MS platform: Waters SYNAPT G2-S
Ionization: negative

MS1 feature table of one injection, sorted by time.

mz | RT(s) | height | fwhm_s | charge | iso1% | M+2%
462.290 | 557 | 1.1e3 | 4 | - | - | -
699.332 | 557 | 9.0e2 | 14 | - | - | -
951.511 | 557 | 7.8e2 | 31 | - | - | -
709.319 | 557 | 7.3e2 | 14 | - | - | -
840.533 | 557 | 6.2e2 | 6 | 1 | 73 | -
949.501 | 557 | 5.5e2 | 10 | - | - | -
118.927 | 557 | 5.3e2 | 29 | - | - | -
743.486 | 557 | 4.6e2 | 18 | - | - | -
1028.513 | 557 | 4.3e2 | 7 | - | - | -
794.499 | 557 | 3.9e2 | 7 | - | - | -
452.277 | 558 | 2.9e3 | 6 | - | - | -
546.282 | 558 | 2.7e3 | 7 | 1 | 30 | -
924.496 | 558 | 1.7e3 | 46 | - | - | -
471.310 | 558 | 1.6e3 | 5 | - | - | -
632.300 | 558 | 1.0e3 | 5 | - | - | -
634.241 | 558 | 7.8e2 | 5 | - | - | -
595.320 | 558 | 4.9e2 | 54 | - | - | -
199.851 | 558 | 4.4e2 | 11 | - | - | -
764.362 | 558 | 4.0e2 | 6 | - | - | -
598.185 | 559 | 2.0e3 | 3 | - | - | -
551.257 | 559 | 1.1e3 | 5 | - | - | -
608.297 | 559 | 7.6e2 | 12 | - | - | -
868.522 | 559 | 6.7e2 | 25 | - | - | -
926.517 | 560 | 3.2e3 | 55 | - | - | -
450.261 | 560 | 3.0e3 | 5 | - | - | -
489.212 | 560 | 2.6e3 | 6 | - | - | -
735.412 | 560 | 1.4e3 | 6 | - | - | -
612.330 | 560 | 1.1e3 | 5 | - | - | -
873.495 | 560 | 7.8e2 | 14 | - | - | -
820.578 | 560 | 7.6e2 | 48 | - | - | -
775.515 | 560 | 7.3e2 | 13 | - | - | -
903.485 | 560 | 6.3e2 | 13 | 1 | 87 | -
952.517 | 560 | 5.9e2 | 10 | - | - | -
337.184 | 560 | 4.3e2 | 12 | - | - | -
793.374 | 562 | 2.9e3 | 8 | 1 | 40 | 20
591.371 | 562 | 1.6e3 | 11 | 1 | 30 | -
281.248 | 562 | 1.2e3 | 9 | - | - | -
902.508 | 562 | 1.1e3 | 58 | - | - | -
577.275 | 562 | 9.7e2 | 11 | - | - | -
1097.761 | 562 | 9.0e2 | 16 | - | - | -
714.352 | 562 | 6.5e2 | 16 | - | - | -
112.986 | 562 | 5.8e2 | 12 | - | - | -
763.325 | 562 | 5.6e2 | 11 | - | - | -
1049.760 | 563 | 2.9e3 | 16 | 1 | 50 | -
827.414 | 563 | 2.3e3 | 9 | 1 | 44 | -
786.252 | 563 | 2.2e3 | 3 | - | - | -
883.441 | 563 | 1.0e3 | 12 | 1 | 62 | -
383.155 | 563 | 1.0e3 | 26 | - | - | -
596.297 | 563 | 9.8e2 | 9 | - | - | -
536.299 | 563 | 8.2e2 | 4 | - | - | -
1075.775 | 563 | 4.8e2 | 11 | - | - | -
605.386 | 564 | 3.0e3 | 10 | 1 | 38 | 20
765.380 | 564 | 2.1e3 | 10 | 1 | 47 | 34
434.236 | 564 | 1.8e3 | 5 | - | - | -
449.326 | 564 | 1.3e3 | 7 | - | - | -
623.317 | 564 | 1.2e3 | 11 | 1 | 54 | -
801.400 | 564 | 1.0e3 | 7 | - | - | -
361.166 | 564 | 7.0e2 | 9 | - | - | -
1124.781 | 564 | 6.0e2 | 9 | - | - | -
481.311 | 564 | 4.9e2 | 16 | - | - | -
379.211 | 564 | 4.6e2 | 8 | - | - | -
1096.757 | 565 | 1.3e3 | 15 | - | - | -
480.272 | 565 | 1.1e3 | 6 | - | - | -
376.177 | 565 | 7.7e2 | 12 | - | - | -
199.090 | 565 | 6.8e2 | 11 | - | - | -
862.555 | 565 | 6.5e2 | 76 | - | - | -
780.556 | 565 | 5.9e2 | 21 | - | - | -
840.570 | 565 | 5.4e2 | 16 | - | - | -
842.585 | 565 | 4.4e2 | 9 | - | - | -
377.111 | 565 | 4.0e2 | 8 | - | - | -
431.116 | 566 | 2.8e3 | 15 | 1 | 30 | -
367.214 | 566 | 2.2e3 | 9 | - | - | -
843.410 | 566 | 1.8e3 | 17 | - | - | -
391.124 | 566 | 1.8e3 | 14 | 1 | 41 | -
559.303 | 566 | 1.6e3 | 6 | 1 | 33 | -
341.188 | 566 | 1.5e3 | 10 | - | - | -
456.239 | 566 | 1.4e3 | 5 | - | - | -
1100.785 | 566 | 1.3e3 | 16 | 1 | 64 | 36
1074.772 | 566 | 9.1e2 | 15 | - | - | -
1098.766 | 566 | 9.0e2 | 8 | - | - | -
707.338 | 566 | 7.3e2 | 6 | - | - | -
1072.753 | 566 | 6.1e2 | 7 | - | - | -
769.381 | 566 | 5.7e2 | 5 | - | - | -
844.525 | 566 | 5.4e2 | 12 | - | - | -
878.508 | 566 | 5.2e2 | 10 | - | - | -
288.619 | 566 | 4.8e2 | 10 | - | - | -
702.440 | 566 | 4.7e2 | 4 | - | - | -
494.288 | 567 | 3.3e3 | 6 | 1 | 28 | -
564.329 | 567 | 1.8e3 | 6 | - | - | -
792.525 | 567 | 1.8e3 | 20 | - | - | -
431.243 | 567 | 1.6e3 | 5 | - | - | -
489.277 | 567 | 1.4e3 | 6 | - | - | -
805.375 | 567 | 1.4e3 | 10 | 1 | 47 | -
866.450 | 567 | 8.1e2 | 12 | 1 | 70 | -
256.846 | 567 | 7.4e2 | 34 | - | - | -
457.237 | 567 | 6.8e2 | 8 | - | - | -
403.212 | 567 | 5.3e2 | 13 | - | - | -
905.494 | 567 | 5.0e2 | 12 | - | - | -
406.227 | 567 | 4.8e2 | 5 | - | - | -
1116.742 | 567 | 4.8e2 | 8 | - | - | -
409.234 | 568 | 2.1e3 | 6 | - | - | -
393.171 | 568 | 1.9e3 | 10 | 1 | 27 | -
749.349 | 568 | 1.8e3 | 11 | 1 | 43 | -
216.854 | 568 | 1.3e3 | 36 | - | - | -
796.573 | 568 | 1.1e3 | 81 | - | - | -
899.486 | 568 | 1.1e3 | 56 | - | - | -
897.563 | 568 | 6.5e2 | 7 | - | - | -
1076.693 | 568 | 6.1e2 | 11 | - | - | -
835.526 | 568 | 6.0e2 | 14 | - | - | -
919.550 | 568 | 5.7e2 | 15 | - | - | -
595.315 | 568 | 4.1e2 | 11 | - | - | -
518.249 | 569 | 3.0e3 | 4 | - | - | -
825.400 | 569 | 2.4e3 | 16 | 1 | 42 | -
763.366 | 569 | 1.8e3 | 11 | 1 | 50 | -
117.929 | 569 | 1.6e3 | 86 | - | - | -
489.258 | 569 | 1.5e3 | 15 | 1 | 32 | -
183.012 | 569 | 9.5e2 | 11 | - | - | -
855.412 | 569 | 9.4e2 | 22 | - | - | -
639.370 | 569 | 8.2e2 | 11 | - | - | -
1084.744 | 569 | 6.5e2 | 11 | - | - | -
536.370 | 569 | 6.1e2 | 23 | - | - | -
921.493 | 569 | 5.1e2 | 21 | - | - | -
473.245 | 569 | 5.1e2 | 6 | - | - | -
294.200 | 570 | 1.7e3 | 17 | - | - | -
819.391 | 570 | 1.7e3 | 9 | 1 | 40 | -
948.505 | 570 | 1.2e3 | 24 | - | - | -
411.241 | 570 | 1.1e3 | 6 | - | - | -
816.572 | 570 | 9.8e2 | 14 | - | - | -
881.425 | 570 | 9.6e2 | 16 | - | - | -
253.218 | 570 | 9.0e2 | 5 | - | - | -
943.477 | 570 | 8.5e2 | 28 | - | - | -
903.504 | 570 | 6.9e2 | 16 | - | - | -
818.539 | 570 | 6.3e2 | 6 | - | - | -
920.556 | 570 | 6.1e2 | 16 | - | - | -
1130.743 | 570 | 5.9e2 | 8 | - | - | -
813.403 | 570 | 5.9e2 | 22 | - | - | -
668.316 | 570 | 5.6e2 | 12 | - | - | -
811.385 | 570 | 4.3e2 | 21 | - | - | -
795.570 | 571 | 3.4e3 | 152 | - | - | -
818.565 | 571 | 2.7e3 | 84 | - | - | -
610.245 | 571 | 2.6e3 | 5 | - | - | -
608.320 | 571 | 2.5e3 | 6 | - | - | -
540.328 | 571 | 1.6e3 | 17 | - | - | -
295.227 | 571 | 1.6e3 | 10 | - | - | -
784.513 | 571 | 1.5e3 | 6 | - | - | -
806.569 | 571 | 1.1e3 | 23 | - | - | -
465.102 | 571 | 8.0e2 | 8 | - | - | -
793.533 | 571 | 7.9e2 | 5 | 1 | 75 | -
892.526 | 571 | 6.5e2 | 17 | - | - | -
840.535 | 571 | 5.5e2 | 15 | - | - | -
771.390 | 573 | 2.6e3 | 10 | 1 | 44 | -
900.500 | 573 | 2.3e3 | 38 | - | - | -
923.490 | 573 | 1.9e3 | 55 | - | - | -
791.396 | 573 | 1.6e3 | 10 | - | - | -
596.391 | 573 | 1.2e3 | 16 | 1 | 34 | -
896.473 | 573 | 1.2e3 | 46 | - | - | -
952.532 | 573 | 1.2e3 | 11 | - | - | -
872.490 | 573 | 1.1e3 | 22 | - | - | -
814.537 | 573 | 1.1e3 | 18 | - | - | -
844.416 | 573 | 9.3e2 | 14 | - | - | -
775.531 | 573 | 8.4e2 | 34 | - | - | -
535.305 | 573 | 8.3e2 | 7 | - | - | -
898.567 | 573 | 6.7e2 | 9 | - | - | -
820.582 | 573 | 6.6e2 | 30 | - | - | -
178.067 | 573 | 5.5e2 | 6 | - | - | -
900.558 | 573 | 5.0e2 | 12 | - | - | -
688.341 | 574 | 2.9e3 | 9 | 1 | 37 | -
594.275 | 574 | 1.3e3 | 5 | - | - | -
762.356 | 574 | 9.0e2 | 8 | - | - | -
856.415 | 574 | 6.5e2 | 17 | - | - | -
770.557 | 574 | 6.2e2 | 22 | - | - | -
283.243 | 575 | 3.0e3 | 4 | - | - | -
459.230 | 575 | 1.9e3 | 9 | 1 | 42 | -
865.431 | 575 | 1.5e3 | 14 | 1 | 74 | -
841.394 | 575 | 1.3e3 | 16 | 1 | 68 | -
898.489 | 575 | 8.5e2 | 8 | - | - | -
818.498 | 575 | 8.2e2 | 10 | - | - | -
596.284 | 575 | 7.5e2 | 6 | - | - | -
762.350 | 575 | 7.4e2 | 19 | - | - | -
873.473 | 575 | 5.9e2 | 10 | - | - | -
271.228 | 576 | 2.5e3 | 4 | - | - | -
520.302 | 576 | 1.8e3 | 7 | - | - | -
462.204 | 576 | 1.0e3 | 4 | - | - | -
787.385 | 576 | 9.1e2 | 20 | - | - | -
765.389 | 576 | 7.2e2 | 9 | - | - | -
509.267 | 576 | 5.0e2 | 5 | - | - | -
349.203 | 576 | 4.7e2 | 5 | - | - | -
925.489 | 576 | 4.5e2 | 12 | - | - | -
680.316 | 577 | 3.6e3 | 4 | - | - | -
721.354 | 577 | 3.2e3 | 12 | 1 | 46 | -
636.313 | 577 | 2.5e3 | 7 | 1 | 42 | -
1045.614 | 577 | 1.5e3 | 9 | - | - | -
611.318 | 577 | 1.0e3 | 7 | - | - | -
414.268 | 577 | 9.2e2 | 5 | - | - | -
881.430 | 577 | 6.2e2 | 13 | - | - | -
214.049 | 577 | 5.6e2 | 4 | - | - | -
815.535 | 577 | 4.6e2 | 10 | - | - | -
844.510 | 578 | 2.2e3 | 6 | 1 | 48 | -
727.365 | 578 | 1.5e3 | 13 | 1 | 57 | -
641.302 | 578 | 9.1e2 | 5 | - | - | -
724.373 | 578 | 6.9e2 | 32 | - | - | -
839.418 | 578 | 6.8e2 | 33 | - | - | -
777.383 | 578 | 6.7e2 | 25 | - | - | -
743.360 | 578 | 5.8e2 | 13 | - | - | -
433.236 | 578 | 5.4e2 | 12 | - | - | -
868.513 | 579 | 1.5e3 | 6 | - | - | -
704.245 | 579 | 1.4e3 | 8 | - | - | -
572.297 | 579 | 1.4e3 | 10 | - | - | -
796.513 | 579 | 1.2e3 | 5 | - | - | -
783.391 | 579 | 9.9e2 | 25 | - | - | -
823.387 | 579 | 8.4e2 | 25 | 1 | 53 | -
745.375 | 579 | 8.3e2 | 7 | - | - | -
774.540 | 579 | 7.5e2 | 15 | - | - | -
814.518 | 579 | 7.3e2 | 20 | - | - | -
112.986 | 579 | 7.1e2 | 8 | - | - | -
952.521 | 579 | 6.1e2 | 10 | - | - | -
433.214 | 580 | 2.6e3 | 7 | 1 | 23 | -
608.320 | 580 | 2.5e3 | 4 | - | - | -
522.283 | 580 | 2.2e3 | 9 | 1 | 45 | -
711.370 | 580 | 2.1e3 | 8 | 1 | 37 | -
578.304 | 580 | 2.0e3 | 4 | - | - | -
891.471 | 580 | 1.2e3 | 5 | - | - | -
650.329 | 580 | 1.2e3 | 8 | - | - | -
658.332 | 580 | 8.1e2 | 5 | - | - | -
747.368 | 580 | 7.5e2 | 10 | - | - | -
905.598 | 580 | 7.1e2 | 12 | 1 | 49 | -
634.333 | 580 | 5.3e2 | 24 | - | - | -
830.510 | 580 | 4.6e2 | 9 | - | - | -
833.405 | 581 | 1.3e3 | 10 | - | - | -
841.432 | 581 | 7.4e2 | 7 | - | - | -
627.350 | 581 | 6.5e2 | 40 | - | - | -
674.367 | 581 | 6.3e2 | 5 | - | - | -
494.361 | 581 | 6.2e2 | 12 | - | - | -
878.510 | 581 | 4.6e2 | 6 | - | - | -
429.300 | 582 | 2.5e3 | 6 | - | - | -
343.228 | 582 | 2.0e3 | 6 | - | - | -
664.345 | 582 | 1.4e3 | 6 | - | - | -
497.287 | 582 | 6.9e2 | 8 | - | - | -
403.203 | 582 | 5.9e2 | 7 | - | - | -
769.501 | 582 | 4.8e2 | 9 | - | - | -
536.372 | 582 | 4.6e2 | 12 | - | - | -
919.547 | 582 | 4.1e2 | 6 | - | - | -
809.405 | 584 | 3.1e3 | 9 | 1 | 44 | -
859.530 | 584 | 2.1e3 | 5 | - | - | -
795.390 | 584 | 9.7e2 | 18 | - | - | -
835.419 | 584 | 8.6e2 | 10 | - | - | -
755.361 | 584 | 7.8e2 | 15 | - | - | -
939.505 | 584 | 7.8e2 | 52 | - | - | -
431.117 | 584 | 6.1e2 | 6 | - | - | -
781.377 | 584 | 4.4e2 | 19 | - | - | -
493.261 | 585 | 2.1e3 | 8 | - | - | -
963.503 | 585 | 1.2e3 | 42 | - | - | -
896.563 | 585 | 9.9e2 | 10 | - | - | -
837.402 | 585 | 8.0e2 | 18 | 1 | 51 | -
725.348 | 585 | 5.8e2 | 12 | - | - | -
797.405 | 585 | 5.8e2 | 16 | - | - | -
293.206 | 586 | 1.9e3 | 8 | - | - | -
653.300 | 586 | 1.7e3 | 7 | 1 | 41 | -
699.333 | 586 | 9.3e2 | 8 | - | - | -
479.285 | 586 | 9.1e2 | 10 | - | - | -
867.498 | 586 | 9.0e2 | 9 | - | - | -
845.409 | 586 | 7.5e2 | 18 | - | - | -
850.477 | 586 | 5.5e2 | 21 | - | - | -
817.575 | 586 | 4.6e2 | 7 | - | - | -
626.217 | 587 | 2.9e3 | 4 | - | - | -
329.248 | 587 | 1.4e3 | 3 | - | - | -
594.277 | 587 | 1.0e3 | 7 | - | - | -
669.308 | 587 | 9.6e2 | 15 | - | - | -
819.556 | 587 | 7.1e2 | 10 | - | - | -
821.367 | 587 | 5.1e2 | 9 | - | - | -
810.530 | 588 | 3.5e3 | 4 | - | - | -
1118.647 | 588 | 2.5e3 | 3 | - | - | -
632.317 | 588 | 2.0e3 | 4 | - | - | -
338.195 | 588 | 1.7e3 | 5 | - | - | -
814.536 | 588 | 1.6e3 | 7 | - | - | -
932.517 | 588 | 1.1e3 | 36 | - | - | -
737.386 | 588 | 9.3e2 | 11 | 1 | 57 | -
981.514 | 588 | 6.4e2 | 61 | - | - | -
600.514 | 588 | 6.2e2 | 7 | - | - | -
505.272 | 588 | 5.9e2 | 11 | - | - | -
905.492 | 588 | 5.1e2 | 10 | - | - | -
838.432 | 588 | 4.8e2 | 12 | - | - | -
315.048 | 589 | 1.3e3 | 9 | - | - | -
600.492 | 589 | 8.9e2 | 8 | - | - | -
560.297 | 589 | 7.6e2 | 5 | - | - | -
929.513 | 589 | 7.1e2 | 11 | - | - | -
279.163 | 589 | 5.5e2 | 30 | - | - | -
893.526 | 589 | 5.1e2 | 4 | - | - | -
487.262 | 589 | 4.9e2 | 5 | - | - | -
437.266 | 589 | 4.8e2 | 13 | - | - | -
422.229 | 589 | 4.4e2 | 9 | - | - | -
1199.642 | 590 | 1.7e3 | 6 | - | - | -
600.388 | 590 | 1.0e3 | 8 | - | - | -
600.620 | 590 | 1.0e3 | 10 | - | - | -
735.293 | 590 | 1.0e3 | 12 | - | - | -
584.318 | 590 | 8.5e2 | 4 | - | - | -
811.414 | 590 | 8.4e2 | 16 | - | - | -
859.422 | 590 | 8.0e2 | 11 | 1 | 71 | -
711.331 | 590 | 7.5e2 | 11 | - | - | -
979.499 | 590 | 6.3e2 | 53 | - | - | -
899.569 | 590 | 5.6e2 | 20 | - | - | -
767.357 | 590 | 4.9e2 | 12 | - | - | -
657.277 | 590 | 4.9e2 | 12 | - | - | -
134.895 | 590 | 4.5e2 | 10 | - | - | -
234.065 | 590 | 4.4e2 | 17 | - | - | -
1050.770 | 590 | 4.3e2 | 7 | - | - | -
279.181 | 590 | 4.1e2 | 5 | - | - | -
425.257 | 591 | 2.8e3 | 7 | 1 | 20 | -
283.264 | 591 | 1.8e3 | 15 | - | - | -
965.519 | 591 | 1.2e3 | 53 | - | - | -
1096.755 | 591 | 1.2e3 | 14 | 1 | 65 | -
599.285 | 591 | 1.2e3 | 10 | - | - | -
913.508 | 591 | 9.9e2 | 7 | 1 | 63 | -
241.011 | 591 | 9.4e2 | 9 | - | - | -
419.256 | 591 | 8.4e2 | 12 | - | - | -
634.300 | 591 | 7.5e2 | 6 | - | - | -
735.370 | 591 | 7.0e2 | 34 | - | - | -
757.374 | 591 | 6.9e2 | 26 | - | - | -
697.248 | 591 | 6.1e2 | 9 | - | - | -
407.187 | 591 | 5.9e2 | 13 | - | - | -
803.279 | 591 | 5.7e2 | 9 | - | - | -
600.543 | 591 | 5.0e2 | 7 | - | - | -
600.459 | 591 | 4.3e2 | 12 | - | - | -
866.462 | 592 | 1.4e3 | 4 | - | - | -
847.419 | 592 | 6.8e2 | 14 | - | - | -
937.489 | 592 | 6.7e2 | 27 | - | - | -
807.222 | 592 | 5.7e2 | 6 | - | - | -
466.306 | 592 | 5.4e2 | 21 | - | - | -
953.481 | 592 | 5.2e2 | 20 | - | - | -
843.461 | 592 | 4.9e2 | 12 | - | - | -
849.471 | 592 | 4.1e2 | 22 | - | - | -
371.156 | 592 | 3.9e2 | 16 | - | - | -
927.521 | 593 | 3.1e3 | 13 | 1 | 45 | -
373.202 | 593 | 2.3e3 | 18 | 1 | 24 | -
469.283 | 593 | 1.5e3 | 8 | - | - | -
594.304 | 593 | 1.4e3 | 13 | 1 | 36 | -
676.344 | 593 | 1.2e3 | 10 | 1 | 43 | -
405.141 | 593 | 1.1e3 | 11 | - | - | -
1024.481 | 593 | 8.2e2 | 39 | 1 | 55 | -
818.545 | 593 | 6.3e2 | 14 | - | - | -
604.325 | 593 | 5.7e2 | 13 | - | - | -
893.479 | 593 | 4.7e2 | 5 | - | - | -
714.253 | 595 | 2.7e3 | 5 | 1 | 44 | -
1062.772 | 595 | 2.5e3 | 18 | 1 | 65 | 36
464.277 | 595 | 2.4e3 | 4 | - | - | -
602.217 | 595 | 2.1e3 | 6 | - | - | -
864.431 | 595 | 1.5e3 | 16 | - | - | -
901.506 | 595 | 1.5e3 | 20 | - | - | -
737.350 | 595 | 1.3e3 | 10 | - | - | -
445.132 | 595 | 1.0e3 | 17 | - | - | -
1114.805 | 595 | 6.7e2 | 13 | - | - | -
921.493 | 595 | 5.9e2 | 15 | - | - | -
546.281 | 595 | 5.0e2 | 5 | - | - | -
779.395 | 596 | 1.8e3 | 20 | 1 | 52 | -
405.139 | 596 | 9.3e2 | 12 | - | - | -
513.309 | 596 | 9.1e2 | 6 | - | - | -
524.299 | 596 | 9.0e2 | 5 | - | - | -
510.282 | 596 | 7.6e2 | 7 | - | - | -
648.313 | 596 | 7.3e2 | 8 | - | - | -
797.280 | 596 | 6.5e2 | 10 | 1 | 71 | -
930.511 | 596 | 4.1e2 | 7 | - | - | -
305.248 | 597 | 2.4e3 | 5 | - | - | -
552.329 | 597 | 2.1e3 | 5 | 1 | 46 | -
492.308 | 597 | 1.5e3 | 5 | - | - | -
625.332 | 597 | 1.2e3 | 7 | 1 | 59 | -
836.537 | 597 | 9.9e2 | 8 | - | - | -
557.335 | 597 | 7.4e2 | 4 | - | - | -
1088.788 | 597 | 5.5e2 | 12 | - | - | -
892.527 | 597 | 5.5e2 | 19 | - | - | -
861.439 | 597 | 5.3e2 | 9 | - | - | -
943.484 | 597 | 4.2e2 | 7 | - | - | -
916.477 | 597 | 3.9e2 | 11 | - | - | -
688.346 | 597 | 3.5e2 | 11 | - | - | -
765.343 | 598 | 9.1e2 | 10 | - | - | -
781.409 | 598 | 8.8e2 | 17 | - | - | -
658.331 | 598 | 8.4e2 | 5 | - | - | -
814.523 | 598 | 7.9e2 | 9 | - | - | -
842.507 | 598 | 6.0e2 | 18 | - | - | -
1084.759 | 598 | 3.9e2 | 9 | - | - | -
831.582 | 599 | 1.3e3 | 5 | - | - | -
924.505 | 599 | 9.7e2 | 6 | - | - | -
586.313 | 599 | 6.1e2 | 6 | - | - | -
945.496 | 599 | 5.5e2 | 14 | - | - | -
365.195 | 599 | 3.9e2 | 8 | - | - | -
709.355 | 600 | 2.8e3 | 13 | 1 | 42 | -
351.220 | 600 | 2.2e3 | 10 | 1 | 22 | -
608.318 | 600 | 2.0e3 | 5 | 1 | 38 | -
681.322 | 600 | 7.9e2 | 13 | - | - | -
343.227 | 600 | 7.0e2 | 17 | - | - | -
872.495 | 600 | 7.0e2 | 22 | 1 | 87 | -
1028.511 | 600 | 5.2e2 | 25 | - | - | -
835.532 | 600 | 4.9e2 | 11 | - | - | -
712.489 | 601 | 5.9e2 | 28 | - | - | -
906.595 | 601 | 4.4e2 | 6 | - | - | -
185.075 | 601 | 4.1e2 | 6 | - | - | -
417.218 | 602 | 2.6e3 | 10 | - | - | -
777.546 | 602 | 1.8e3 | 23 | - | - | -
593.301 | 602 | 1.7e3 | 8 | - | - | -
662.329 | 602 | 1.0e3 | 9 | - | - | -
942.474 | 602 | 9.9e2 | 18 | 1 | 72 | -
